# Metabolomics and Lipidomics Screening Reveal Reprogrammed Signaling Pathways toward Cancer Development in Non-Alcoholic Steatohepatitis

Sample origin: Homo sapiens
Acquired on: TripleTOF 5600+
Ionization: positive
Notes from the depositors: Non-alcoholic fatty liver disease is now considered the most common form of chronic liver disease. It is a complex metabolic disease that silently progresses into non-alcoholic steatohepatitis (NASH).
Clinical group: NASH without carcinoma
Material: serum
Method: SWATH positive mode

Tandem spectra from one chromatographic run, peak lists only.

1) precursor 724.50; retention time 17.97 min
703.5760   100.0
184.0740   81.0
704.5788   53.2
709.4050   23.4
560.3090   17.0
705.5859   16.7
682.4587   10.4
715.4893   7.9
710.4163   7.0
683.4528   6.2
561.3088   5.4
520.3145   5.2
556.2193   4.6
705.1243   4.4
227.2010   4.2
706.5938   4.1
711.4289   3.8
684.4706   3.7
185.0785   3.6
701.3973   3.6
501.2439   3.5
319.2225   3.4

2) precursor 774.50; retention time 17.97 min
760.5776   100.0
184.0723   96.6
761.5773   49.6
753.4282   35.3
560.3127   31.2
757.5643   27.6
756.5445   25.5
758.5680   25.3
758.2145   24.2
768.5844   18.6
759.2120   17.5
759.5630   16.9
561.3082   13.9
754.4452   13.1
762.5959   11.8
556.2186   11.5
501.2327   11.5
772.5779   10.5
751.4335   10.0
759.4704   9.4
562.2896   8.7
767.5744   8.5

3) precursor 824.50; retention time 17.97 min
806.5676   100.0
807.5685   43.4
184.0733   39.3
560.3100   35.3
820.5535   29.0
810.6049   24.2
808.5762   19.8
822.5527   19.1
818.5209   16.5
811.6000   16.4
544.3309   12.7
813.5048   11.8
534.2914   10.3
561.3110   10.1
809.5435   9.9
520.3176   9.7
821.5731   8.7
804.5372   8.6
821.5283   8.1
504.3544   8.1
373.1564   6.7
562.3192   6.7

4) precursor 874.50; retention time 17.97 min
560.3132   100.0
871.4131   39.1
561.3128   33.3
431.3145   32.0
864.5820   24.2
544.3339   22.0
469.2730   21.7
562.3091   15.0
861.6129   14.1
807.5538   13.1
857.5069   12.9
521.3301   12.7
501.2337   12.0
866.5518   11.9
865.5524   11.9
872.5804   11.3
862.6562   11.2
534.2968   11.1
520.3306   11.0
557.2502   9.5
855.4982   9.5
868.0193   9.0

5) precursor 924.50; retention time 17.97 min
560.2998   100.0
520.3171   41.1
907.2459   36.6
504.3446   33.3
561.3133   32.6
902.5122   30.2
518.3214   28.9
908.2616   26.2
694.3716   25.7
556.2161   23.7
750.3290   23.2
534.2951   22.0
562.3154   20.7
920.4498   19.2
919.6646   19.1
916.0046   19.0
914.5117   17.5
627.5444   15.8
910.5803   15.8
480.3026   15.0
912.3463   14.4
920.9221   14.3

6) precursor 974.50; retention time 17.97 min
560.3083   100.0
544.3370   59.7
561.3135   29.7
520.3139   24.2
545.3414   17.7
522.3425   16.8
534.2985   16.4
562.3231   13.1
952.4653   10.3
964.3215   8.3
959.6251   7.9
966.6437   7.5
914.1848   7.3
972.6319   7.2
674.4193   6.9
960.3862   6.9
521.3162   6.8
523.3610   6.3
962.6620   6.1
957.5111   6.1
956.6149   6.1
963.4821   5.9

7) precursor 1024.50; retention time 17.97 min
560.3079   100.0
522.3530   38.1
520.3161   32.2
561.3133   30.6
1012.6022   28.1
1013.6468   20.2
1000.6320   18.6
1003.6904   18.0
562.3065   17.9
1022.5673   17.4
1019.7631   17.3
1004.4282   16.0
1002.6447   14.6
1018.6655   14.1
1005.6893   14.0
534.2941   13.6
523.3538   13.5
556.2137   13.4
544.3397   13.3
1004.7583   13.3
1003.4791   13.3
1018.5292   12.1

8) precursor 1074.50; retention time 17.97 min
560.3089   100.0
561.3206   37.9
520.3245   23.9
1065.7080   22.4
534.3068   22.2
1061.5935   19.6
562.3176   19.6
1057.7532   18.8
556.2366   18.2
1067.6079   17.8
1051.8440   16.9
1067.6506   14.3
501.2419   14.1
1070.7399   13.5
741.5572   13.4
1066.6957   12.6
1072.6354   12.5
544.3337   10.9
1069.3696   10.7
1053.6110   10.7
1060.6667   10.7
112.8933   10.5

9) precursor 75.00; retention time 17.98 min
59.0496   100.0
53.0032   22.5
69.0455   14.9
61.0311   14.3
60.0506   7.6
56.0525   7.0
55.0540   5.8
58.0670   5.7
70.0652   5.2
60.0815   5.1
53.0402   4.8
51.0261   4.2

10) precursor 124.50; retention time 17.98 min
118.0871   100.0
58.0659   86.1
59.0504   41.3
59.0739   21.5
65.0394   18.8
121.0306   18.6
122.0985   18.2
107.0781   17.0
119.0877   16.9
73.0643   14.4
91.0559   13.5
106.0648   13.4
110.0632   9.6
109.0129   9.2
121.0942   9.2
77.0408   9.1
117.0755   8.5
114.0933   8.2
93.0577   8.1
72.0836   7.2
84.0811   7.0
94.0626   6.7

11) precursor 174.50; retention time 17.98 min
158.1564   100.0
149.0236   52.4
135.0455   30.2
162.1154   19.5
102.0909   16.5
133.0674   14.0
136.0468   12.8
170.0944   11.7
149.1244   11.0
151.1173   11.0
171.1527   11.0
159.0816   10.8
107.0834   10.8
73.0652   10.1
158.0979   10.0
117.0626   9.7
91.0553   9.6
163.0375   9.6
121.0997   9.5
152.1433   9.2
150.0281   9.2
112.8956   8.9

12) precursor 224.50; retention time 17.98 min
149.0225   100.0
205.1583   85.2
219.1713   38.4
165.0555   35.2
220.1791   34.0
159.0642   33.3
222.1120   33.3
91.0528   31.0
214.2511   31.0
221.1845   30.2
77.0365   28.9
206.1554   24.1
217.1569   23.9
133.0979   21.6
119.0473   21.0
203.1429   20.9
145.0977   20.7
209.1857   20.4
211.2035   19.9
57.0699   19.6
214.0941   19.2
177.0522   18.9

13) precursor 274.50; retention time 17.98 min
149.0232   100.0
270.3163   14.3
150.0266   12.3
95.0846   10.3
67.0536   9.4
81.0692   8.9
256.2969   8.4
205.0828   6.6
221.1203   5.4
109.1002   4.1
137.1309   4.0
57.0692   3.9
121.0280   3.9
261.2202   3.8
271.3195   3.7
201.0462   3.6
253.2158   3.6
123.1176   3.2

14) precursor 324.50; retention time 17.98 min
147.0782   100.0
304.2968   68.4
319.2222   18.3
305.3025   14.7
148.0843   13.5
279.2320   13.2
112.8930   12.3
91.0525   11.8
119.0861   11.8
317.1137   10.7
212.2366   10.0
317.2112   9.6
301.2128   9.3
312.3252   8.3
145.0982   8.1
303.2303   8.1
257.2129   7.5
149.0171   7.5
309.1915   7.2
253.1990   6.7
314.3456   6.1
114.8949   5.5

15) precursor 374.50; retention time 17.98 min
149.0240   100.0
147.0804   65.6
371.2639   47.5
355.2133   40.2
275.2615   36.1
364.2735   31.1
353.2022   26.8
372.2675   26.6
341.2564   26.1
365.2940   25.5
112.8953   25.3
371.1137   23.3
129.0532   22.3
359.1961   22.2
335.2859   21.5
369.1734   20.9
359.3254   20.6
249.1157   20.5
195.1229   20.4
351.1994   20.4
362.2979   19.8
148.0875   19.6

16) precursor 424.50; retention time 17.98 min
395.2967   100.0
413.3075   54.7
396.3011   38.3
367.3015   24.3
377.2851   24.1
414.3096   21.9
177.1277   19.6
269.1910   17.8
97.0653   13.6
397.2904   13.4
297.2201   10.9
368.3050   10.2
393.2833   8.2
266.2829   6.7
317.2418   6.0
215.1431   5.5
378.2902   5.5
159.1187   5.5
147.1164   5.4
422.3123   5.4
149.0958   5.1
175.1122   5.1

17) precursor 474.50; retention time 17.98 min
184.0738   100.0
104.1068   70.9
339.2899   59.9
462.2979   22.7
469.2695   22.1
340.2943   17.0
431.3153   15.9
124.9997   12.3
341.0161   11.7
313.2711   10.8
185.0775   8.9
105.1089   8.8
463.3040   8.3
86.0975   7.8
419.2528   7.3
445.1183   7.1
453.2985   6.3
166.0634   5.7
470.2709   5.2
467.2680   5.1
429.0935   4.5
308.2937   4.2

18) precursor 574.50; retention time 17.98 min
560.3099   100.0
561.3126   45.8
501.2372   31.3
562.3140   24.1
502.2411   11.1
563.3189   10.6
104.1067   10.5
570.3463   6.5
522.3537   5.7
503.2401   4.9
556.2216   3.1

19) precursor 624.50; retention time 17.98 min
610.1837   100.0
560.3129   96.6
355.0699   70.5
621.3649   69.0
611.1832   62.0
616.1757   50.3
612.1757   44.8
542.3256   40.9
227.2031   38.4
561.3167   30.0
544.3351   27.8
613.1719   23.5
356.0691   23.4
617.1827   21.2
608.3241   20.0
485.2719   18.5
609.3064   17.7
562.3190   17.0
622.3699   16.4
221.0852   16.1
357.0767   15.3
556.2173   15.1

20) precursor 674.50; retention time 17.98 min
665.3852   100.0
666.3878   36.3
184.0737   35.9
429.0825   28.3
560.3172   25.5
355.0669   19.1
671.4418   17.7
616.1649   17.5
341.0191   16.8
520.3138   15.6
664.3265   14.9
667.3896   14.4
221.0843   13.8
659.2124   13.7
561.3169   13.6
522.3528   13.2
227.2033   13.1
431.0905   12.0
656.3093   11.6
654.1445   11.0
617.1786   10.8
501.2327   10.6

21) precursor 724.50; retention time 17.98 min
703.5766   100.0
184.0740   69.0
704.5807   52.1
709.4184   20.1
560.3129   17.8
710.4160   9.3
705.5765   8.9
682.4465   6.8
718.5448   6.6
711.3970   6.5
715.4895   5.3
501.2373   5.2
712.4146   5.1
706.5380   5.0
185.0784   4.7
558.4902   4.7
556.2226   4.4
227.2016   3.4
704.2853   3.4
666.5021   3.3
712.0367   3.3
715.3535   3.1

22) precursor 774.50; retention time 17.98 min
184.0708   100.0
760.5805   97.4
560.3112   45.1
761.5908   32.0
753.4420   31.1
758.5629   29.1
758.2161   25.1
756.5610   23.1
759.2280   21.9
520.3088   19.8
768.5739   19.7
762.5938   19.6
757.5668   18.0
504.3329   16.9
770.4856   16.8
757.5217   16.7
754.4504   14.7
759.5646   13.1
758.4128   11.5
561.3161   9.6
760.2053   9.6
769.0682   9.6

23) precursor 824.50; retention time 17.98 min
806.5623   100.0
807.5626   57.3
184.0728   41.3
560.3113   41.1
820.5438   27.6
811.6022   24.7
810.5944   21.4
520.3093   19.8
813.4926   18.2
812.6263   13.5
544.3347   13.0
808.5590   12.0
822.5446   11.2
504.3392   11.1
814.5287   10.9
561.3101   10.3
786.4620   9.8
804.5610   9.7
818.4344   9.1
818.4980   8.8
800.5416   8.8
815.4732   7.9

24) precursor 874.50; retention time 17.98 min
560.3132   100.0
431.3151   85.4
469.2751   69.6
861.6231   51.5
432.3168   41.0
862.6144   39.7
453.2948   28.1
561.3268   26.4
520.3197   18.5
859.6125   16.8
856.5338   15.7
470.2734   15.5
867.4951   14.8
871.3961   14.4
851.5637   14.2
431.1295   13.7
544.3411   13.0
521.3160   12.3
438.2932   12.0
864.5891   11.8
454.3049   11.5
870.4758   9.9

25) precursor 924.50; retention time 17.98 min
520.3111   100.0
560.3110   90.1
504.3428   89.0
902.5973   37.2
505.3458   36.5
480.3136   33.5
913.9755   30.8
561.3058   26.3
518.3220   26.3
469.2695   22.0
901.5375   19.9
534.2922   17.9
922.0196   16.8
470.2809   16.4
908.6136   15.9
521.3288   14.7
915.9551   14.6
911.6246   14.6
906.5577   13.2
907.9146   13.2
906.2540   12.6
556.2138   12.5

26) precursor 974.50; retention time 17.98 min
560.3098   100.0
544.3340   68.4
520.3122   49.7
561.3139   32.9
522.3486   27.3
534.2945   24.6
545.3359   21.9
562.3101   12.8
521.3184   10.4
959.6108   8.3
523.3518   8.2
556.2311   7.5
482.3619   7.4
543.2006   6.2
542.3050   5.7
951.8063   5.7
954.5667   5.7
558.2192   5.6
501.2407   5.3
518.3124   5.2
546.3442   5.1
916.1809   5.1

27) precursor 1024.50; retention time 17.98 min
560.3101   100.0
522.3515   45.6
1012.5955   24.2
1003.7109   24.0
520.3176   22.2
1018.6873   22.0
561.3127   21.0
544.3335   19.4
1017.8403   15.7
1020.5519   15.7
1004.7122   15.6
562.3135   15.5
1013.6135   15.1
523.3603   14.5
1017.6838   13.4
534.2940   11.8
521.3192   11.2
501.2401   10.3
1019.5241   10.1
1015.5284   10.0
1010.5905   10.0
1002.6379   10.0

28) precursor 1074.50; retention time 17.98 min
560.3075   100.0
1065.6666   46.6
1067.9875   36.3
520.3192   35.8
1069.3787   30.9
544.3404   28.8
1061.5929   27.4
1053.5465   27.2
561.3211   23.4
1069.6746   22.9
1070.5552   21.0
521.3203   19.2
556.2252   18.5
1058.5935   18.1
1066.6652   16.5
1072.4873   16.4
1067.6830   14.7
1059.5759   14.6
1072.0573   14.6
1052.6359   14.4
1066.4651   13.7
534.2999   12.9

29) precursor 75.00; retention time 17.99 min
59.0505   100.0
53.0021   11.2
69.0456   10.8
72.0807   8.7
58.0330   6.2
61.0408   5.5
60.0827   4.9
70.0661   4.6
60.0483   3.4
61.0278   3.1

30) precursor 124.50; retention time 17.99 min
118.0848   100.0
58.0649   58.6
59.0482   41.8
119.0863   22.2
59.0710   19.4
121.0268   18.2
65.0377   17.6
73.0641   12.5
122.0923   9.9
91.0533   9.2
72.0814   9.0
114.0884   8.9
77.0394   8.7
121.0874   8.0
108.0799   6.9
109.0603   6.9
70.0632   6.7
100.0775   6.3
81.0686   6.3
78.0349   6.1
69.0721   5.8
112.0694   5.6

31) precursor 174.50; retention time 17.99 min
158.1529   100.0
149.0219   72.5
135.0428   38.7
170.0940   27.8
150.1009   18.7
102.0886   18.2
133.0644   17.8
163.1247   16.9
117.0712   16.6
163.0349   15.8
161.0986   15.2
135.0975   14.9
107.0487   14.6
77.0382   13.1
150.0264   12.6
93.0645   12.0
158.0973   11.9
159.1537   11.8
157.0820   11.8
156.0843   11.7
89.0583   11.7
172.1044   11.2

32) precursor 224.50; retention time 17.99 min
149.0226   100.0
205.1596   68.5
220.1818   42.0
159.0643   29.6
219.1736   29.3
217.1082   27.8
129.0692   27.4
165.0535   25.9
77.0372   23.3
207.1669   22.9
91.0543   21.9
222.1129   20.4
214.0877   19.5
145.0987   18.4
211.2037   18.0
173.0851   16.7
177.0543   16.4
203.1389   15.7
141.0002   15.5
151.1047   15.2
109.0993   14.3
93.0672   13.8

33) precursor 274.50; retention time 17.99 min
149.0250   100.0
270.3188   15.2
81.0712   14.1
67.0552   10.4
256.3022   9.4
95.0868   9.1
150.0280   9.1
205.0881   5.8
123.1183   5.0
121.0298   4.6
221.1206   4.3
57.0709   3.9
253.2189   3.6
109.1031   3.5
201.0502   3.3
261.2196   3.2
223.1718   3.1
173.1363   3.1

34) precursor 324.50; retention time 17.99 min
147.0826   100.0
304.3031   63.1
303.2361   20.4
319.2256   18.9
305.3074   18.7
212.2406   13.0
119.0869   12.0
148.0849   11.6
91.0541   10.8
279.2434   10.4
317.1206   10.1
317.2180   9.5
314.3470   8.9
112.8988   8.8
98.9862   8.6
312.3312   8.4
151.0981   7.6
129.0701   6.6
311.1869   6.6
145.1028   6.2
199.1746   6.1
307.2510   6.0

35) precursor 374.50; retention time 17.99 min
149.0250   100.0
147.0792   67.4
371.2604   63.9
363.2747   41.6
333.2729   38.0
275.2622   33.9
335.2815   33.3
371.3159   29.8
341.1026   28.5
355.1168   27.4
353.2262   27.1
367.2989   26.9
365.2919   26.0
368.3528   24.2
352.2939   23.7
365.1849   23.4
199.9281   22.5
150.0299   22.4
148.0877   21.3
372.2380   21.0
340.2847   20.9
365.1548   20.8

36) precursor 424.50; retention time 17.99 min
395.2953   100.0
413.3050   57.3
396.2990   33.2
367.3011   26.6
377.2859   24.2
177.1275   21.2
414.3055   18.9
269.1903   15.6
297.2219   13.0
97.0652   11.6
397.2913   9.3
368.3066   8.7
266.2839   8.5
159.1164   7.6
378.2852   7.0
133.0998   6.7
149.0963   6.3
175.1117   6.1
229.1604   5.9
173.1321   5.6
270.1965   5.5
215.1454   5.5

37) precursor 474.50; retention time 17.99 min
184.0744   100.0
104.1069   79.1
339.2918   50.9
462.2991   24.8
469.2755   23.7
431.3158   18.6
125.0014   16.6
340.2961   15.0
453.2997   12.3
86.0977   10.9
341.0204   8.4
463.3053   8.0
313.2747   7.7
185.0771   7.7
166.0634   7.4
470.2772   7.2
105.1113   7.2
445.1235   7.1
419.2527   5.9
454.3000   5.3
429.0941   4.8
308.2942   4.8

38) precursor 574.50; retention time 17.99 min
560.3129   100.0
561.3176   50.6
501.2407   35.9
562.3182   27.0
502.2447   14.1
104.1080   11.6
563.3131   7.2
503.2433   5.6
570.3515   4.7
522.3575   4.7
520.3162   3.7

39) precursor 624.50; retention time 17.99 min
610.1862   100.0
560.3141   84.4
621.3611   73.4
355.0704   66.1
611.1886   58.4
612.1859   57.6
542.3254   36.3
227.2028   30.4
561.3216   29.5
616.1751   28.6
544.3375   28.4
520.3152   26.5
608.3442   26.4
600.4293   23.2
356.0744   23.1
221.0887   22.7
618.2643   18.6
622.3691   18.3
610.3391   18.3
590.3308   16.5
556.2248   16.1
613.1863   15.6

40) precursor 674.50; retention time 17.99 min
665.3854   100.0
560.3134   55.6
666.3903   40.8
184.0731   37.2
664.3223   27.7
520.3157   27.1
661.3401   25.9
652.4155   22.1
616.1819   21.0
667.3839   19.5
430.0849   19.4
657.3512   19.3
639.1577   18.4
429.0908   17.0
355.0742   16.4
660.4269   15.8
653.3276   15.2
540.2429   14.4
227.1980   13.8
341.0208   13.5
501.2401   12.8
534.2957   12.7

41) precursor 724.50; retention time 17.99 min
703.5742   100.0
184.0729   72.8
704.5748   48.6
709.4113   18.8
560.3018   18.5
705.5712   12.9
682.4556   7.8
710.4104   7.6
520.3170   6.6
561.3094   6.3
716.4709   6.1
556.2190   6.1
706.5728   5.5
683.4346   5.4
706.3721   5.0
701.3997   4.9
685.5446   4.5
185.0777   4.4
711.5287   4.2
721.5848   4.1
712.3960   4.0
501.2353   4.0

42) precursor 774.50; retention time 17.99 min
760.5811   100.0
184.0746   97.6
761.5930   40.1
560.3106   38.1
753.4416   33.6
756.5593   30.6
758.5758   30.3
759.5767   19.1
754.4527   18.7
759.2274   18.5
520.3167   17.4
762.5895   17.2
768.5776   17.0
769.4764   16.7
755.4692   14.3
504.3441   14.0
758.2202   14.0
757.5491   13.7
770.4795   12.2
761.3711   11.9
769.5905   11.5
766.5559   10.5

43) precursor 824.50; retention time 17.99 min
806.5693   100.0
807.5677   56.6
184.0735   35.7
560.3135   31.7
810.6130   30.5
520.3160   22.8
822.5396   21.9
820.5444   21.1
808.5762   20.3
544.3367   20.0
812.6066   18.9
534.2937   13.0
504.3499   11.7
813.5155   11.0
804.5590   11.0
561.3180   10.9
811.6199   10.7
521.3150   10.3
814.5143   10.2
809.5861   9.6
785.4193   9.4
818.5039   9.3

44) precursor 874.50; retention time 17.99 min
431.3156   100.0
560.3079   59.7
469.2680   56.6
432.3181   34.9
453.2941   27.8
520.3096   27.0
861.6103   25.5
862.6315   24.9
561.3101   17.8
395.2943   12.9
863.6301   11.6
470.2766   11.3
871.4195   10.5
562.3074   10.5
438.2993   10.4
501.2352   10.3
544.3444   10.3
521.3242   9.0
856.6130   7.9
855.5825   6.7
857.5464   6.7
858.5328   6.7

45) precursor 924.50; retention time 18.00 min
520.3167   100.0
504.3431   87.3
560.3051   43.0
505.3419   26.8
518.3188   25.3
480.3064   19.1
470.2786   16.3
482.3598   14.9
469.2682   14.4
900.5840   13.4
912.3699   12.1
561.3136   12.0
521.3192   10.5
915.9741   9.7
522.3519   9.5
562.3118   8.4
516.2225   7.5
496.3377   7.4
905.6069   7.2
506.3539   7.2
472.2899   7.2
475.1435   7.0

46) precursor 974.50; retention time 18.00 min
560.3154   100.0
544.3419   71.5
520.3212   61.2
522.3474   35.1
561.3199   34.9
545.3423   28.6
521.3203   26.2
562.3198   15.5
534.3011   14.3
972.6160   9.5
951.6330   8.5
556.2241   7.3
535.3037   6.8
546.3470   6.7
956.6177   6.5
960.1626   6.0
504.3466   5.9
523.3654   5.9
482.3631   5.7
545.2247   5.6
955.5268   5.5
959.5893   5.3

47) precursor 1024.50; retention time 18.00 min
560.3152   100.0
1003.7007   83.3
522.3473   58.7
520.3088   39.4
1012.6030   38.1
1004.6998   37.9
1017.6932   32.0
561.3114   29.2
1002.6613   21.8
544.3387   21.3
1019.5685   19.6
534.2878   17.8
1013.6347   17.0
1021.5689   14.9
1009.5013   14.8
1001.6827   14.8
1005.7328   13.9
1015.6683   13.5
545.3500   13.1
562.3210   12.6
1014.5979   12.5
1018.7024   11.5

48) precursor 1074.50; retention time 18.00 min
560.3138   100.0
520.3210   47.8
561.3148   31.8
544.3417   16.8
556.2219   15.2
1066.6742   14.9
1065.6660   14.9
1057.6655   14.9
562.3206   14.4
1058.5161   14.4
1069.5347   12.7
1061.6124   12.2
634.2534   11.9
1062.4653   11.6
521.3250   9.8
558.2217   9.2
1067.5365   8.6
1069.3748   8.5
639.1217   8.3
1057.5045   8.0
534.2985   7.5
1067.6953   7.5

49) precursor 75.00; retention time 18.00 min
59.0489   100.0
69.0448   15.8
60.0491   14.8
53.0027   12.0
61.0284   10.4
58.0662   9.2
53.0396   8.6
72.0770   5.7
72.0423   5.2
70.0643   5.1
51.0222   3.7
56.0485   3.5
67.0545   3.3
65.0417   3.3
57.0327   3.1
55.0573   3.0

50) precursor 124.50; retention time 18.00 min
118.0847   100.0
58.0645   47.1
59.0487   25.1
121.0270   16.7
119.0852   15.8
117.0646   15.5
65.0374   15.4
91.0542   9.6
59.0734   9.1
121.0862   9.1
70.0664   8.8
72.0790   7.0
73.0646   6.9
122.0951   6.6
74.0639   5.9
79.0544   5.9
106.0649   5.6
114.0906   5.2
100.0750   5.2
67.0526   5.2
94.0634   4.7
55.0553   4.7

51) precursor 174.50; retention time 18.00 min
158.1541   100.0
149.0244   48.9
135.0457   33.9
105.0679   21.9
117.0672   18.1
133.0699   17.8
107.0521   17.4
159.1568   16.9
163.0393   15.4
170.0965   15.3
73.0655   15.1
77.0373   15.0
130.0741   14.2
135.1167   13.6
115.0538   12.2
151.1087   11.9
152.1461   11.6
91.0538   10.9
112.8959   10.7
143.1194   10.5
102.0911   10.2
59.0484   10.1

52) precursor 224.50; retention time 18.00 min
149.0240   100.0
205.1608   70.8
220.1839   32.3
159.0656   30.6
219.1797   26.8
165.0567   24.5
217.1067   19.9
206.1661   18.5
222.1148   18.3
129.0715   17.1
91.0538   16.9
193.1530   16.7
214.0933   16.1
158.0305   15.4
81.0700   15.1
73.0656   14.2
173.0856   13.7
163.0752   13.7
57.0703   13.6
169.0844   13.2
141.0015   13.1
133.0983   13.1

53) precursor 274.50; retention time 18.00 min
149.0244   100.0
270.3144   16.9
256.3002   13.7
150.0280   12.3
81.0708   8.9
95.0858   8.8
67.0550   8.1
205.0890   6.6
253.2191   5.8
121.0283   5.5
201.0477   4.6
57.0706   4.3
123.1174   4.2
173.1331   4.0
137.1355   4.0
221.1177   3.9
109.1012   3.5
223.1725   3.3
209.1564   3.1

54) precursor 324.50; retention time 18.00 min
147.0803   100.0
304.3008   83.5
305.3016   16.7
319.2242   16.6
119.0861   14.2
317.2162   13.2
299.2055   13.1
91.0544   12.3
314.3471   12.3
303.2302   12.2
253.1984   10.1
279.2328   9.8
133.0996   9.5
302.2158   8.8
112.8958   8.7
197.9295   8.7
212.2407   8.6
317.1252   8.5
148.0815   8.1
311.2373   7.6
301.2226   7.5
121.1000   7.2

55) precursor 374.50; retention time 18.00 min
149.0224   100.0
371.2590   41.2
359.2177   38.2
199.9261   36.2
351.1841   36.0
357.1858   34.9
147.0792   33.2
275.2589   32.0
368.3171   30.5
371.1117   27.6
259.1881   26.4
363.2557   22.2
352.3167   22.0
195.1205   21.6
361.3102   20.6
367.3002   20.1
219.1011   19.9
355.1637   19.7
148.0852   19.0
355.2128   18.9
349.2634   18.7
129.0538   18.2

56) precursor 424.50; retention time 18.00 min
395.2978   100.0
413.3070   61.4
396.3007   49.8
377.2867   28.2
367.3035   27.5
414.3129   22.7
177.1291   21.9
269.1937   16.9
97.0655   14.1
297.2239   11.9
266.2874   11.5
397.3029   9.9
378.2900   9.2
368.3059   8.7
420.2872   8.5
317.2508   7.5
271.2097   6.8
284.2956   6.7
149.0957   6.4
175.1125   6.2
133.1009   6.0
159.1194   6.0

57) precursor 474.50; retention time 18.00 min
184.0746   100.0
104.1065   98.9
339.2928   60.4
469.2704   32.0
462.2987   26.3
431.3151   24.2
125.0014   21.7
453.2986   15.6
340.2957   14.6
86.0974   13.1
105.1106   12.6
470.2722   11.9
185.0768   10.7
166.0636   9.3
432.3193   8.8
463.2977   8.6
341.0194   8.2
445.1186   8.1
313.2771   7.6
464.3507   6.5
419.2622   6.0
454.3000   4.9

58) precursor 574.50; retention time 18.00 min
560.3094   100.0
561.3150   54.6
501.2372   39.6
562.3126   30.6
104.1061   13.4
502.2418   12.3
563.3176   7.8
503.2411   7.1
522.3525   4.9
570.3513   3.8
227.2014   3.1
520.3153   3.1
564.4398   3.0

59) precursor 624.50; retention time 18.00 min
560.3101   100.0
610.1816   93.2
621.3538   54.6
355.0708   51.7
612.1848   47.8
611.1917   44.9
561.3108   36.9
227.2018   34.6
520.3223   32.9
544.3345   30.7
616.1746   27.3
542.3242   26.2
617.1772   25.1
613.1887   24.1
609.3245   21.8
356.0752   21.8
618.2715   19.1
612.2952   19.0
622.3710   17.7
562.3190   16.5
600.4385   15.8
608.3295   15.6

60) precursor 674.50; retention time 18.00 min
665.3895   100.0
560.3069   61.7
520.3229   41.5
184.0739   40.8
666.3827   31.8
667.3820   31.8
544.3418   27.3
671.4565   27.1
651.3806   25.0
429.0881   22.1
616.1795   21.2
660.4892   20.8
664.3118   20.4
521.3276   19.5
561.3212   19.3
227.1998   18.3
341.0211   18.1
668.3342   17.8
556.2135   17.7
666.3279   15.7
672.3206   15.1
430.0878   15.1

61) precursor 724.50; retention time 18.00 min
703.5747   100.0
184.0740   71.8
704.5701   47.0
560.3113   27.2
709.4207   17.0
705.5769   15.3
520.3140   12.3
710.4203   10.1
682.4547   7.0
704.5172   6.9
561.3121   6.1
716.4946   6.0
701.5314   5.5
715.4785   5.5
185.0787   5.4
319.2234   5.2
521.3178   5.2
431.3200   4.7
666.4892   4.3
713.3253   3.9
683.4644   3.9
706.4747   3.8

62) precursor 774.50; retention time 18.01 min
760.5868   100.0
184.0741   89.1
761.6003   54.0
753.4373   48.0
560.3156   43.2
756.5530   38.8
758.5668   38.5
520.3224   25.4
759.2271   20.5
504.3463   19.3
758.2062   19.0
762.5952   16.0
759.5935   15.6
768.5947   15.0
757.5585   14.9
752.4504   14.4
562.3088   13.4
561.3069   13.1
769.5829   13.0
760.2226   11.9
769.4600   11.8
766.1792   11.8

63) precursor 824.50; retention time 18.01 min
806.5686   100.0
520.3151   49.9
560.3165   49.1
807.5699   47.9
808.5831   38.9
184.0736   38.1
820.5606   33.7
810.5965   33.4
544.3452   23.0
811.6229   17.8
521.3249   16.4
504.3431   14.6
818.5184   14.2
814.5201   12.9
804.5479   12.5
813.4822   11.9
822.5769   10.9
816.5509   10.2
819.5574   9.9
801.4891   9.7
505.3481   9.6
800.4811   9.1
